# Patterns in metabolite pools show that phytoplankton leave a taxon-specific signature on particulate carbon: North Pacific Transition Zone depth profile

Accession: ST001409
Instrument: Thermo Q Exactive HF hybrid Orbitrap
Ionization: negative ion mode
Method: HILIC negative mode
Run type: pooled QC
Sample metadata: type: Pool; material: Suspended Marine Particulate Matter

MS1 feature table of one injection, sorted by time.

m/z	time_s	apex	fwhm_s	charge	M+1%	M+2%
339.905	904	3.5e5	47	-	-	-
252.874	905	3.8e5	28	-	-	-
232.875	905	3.1e5	32	-	-	-
317.861	905	2.1e5	16	-	-	-
218.894	908	4.2e5	55	-	-	-
61.009	910	2.0e5	16	-	-	-
145.051	911	4.2e5	6	-	-	-
314.876	911	3.3e5	14	-	-	-
283.265	912	2.6e5	15	-	-	-
156.903	912	1.6e5	38	-	-	-
61.027	914	3.3e5	34	-	-	-
154.906	915	4.7e5	26	-	-	-
96.889	915	1.8e5	10	-	-	-
74.024	915	1.6e5	8	-	-	-
97.009	916	3.5e5	9	-	-	-
61.017	917	3.8e5	14	-	-	-
164.934	917	3.3e5	20	-	-	-
249.977	917	2.2e5	91	-	-	-
137.940	921	4.8e5	55	-	-	-
139.006	921	3.4e5	53	-	-	-
86.024	921	1.6e5	5	-	-	-
145.051	922	3.7e5	3	-	-	-
92.024	922	3.0e5	10	-	-	-
98.967	923	1.6e5	13	-	-	-
152.917	924	4.4e5	39	-	-	-
138.937	925	4.5e5	23	-	-	-
96.977	925	3.4e5	7	-	-	-
227.557	926	2.3e5	25	-	-	-
99.969	926	1.2e5	19	-	-	-
98.973	927	2.0e5	42	-	-	-
60.948	929	3.6e5	14	-	-	-
134.864	929	2.6e5	12	-	-	-
97.972	929	2.6e5	17	-	-	-
61.009	929	2.0e5	13	-	-	-
60.979	929	1.7e5	7	-	-	-
86.024	929	1.6e5	6	-	-	-
532.770	929	1.4e5	20	-	-	-
61.017	930	4.5e5	9	-	-	-
171.139	930	1.4e5	41	-	-	-
85.028	930	1.1e5	12	-	-	-
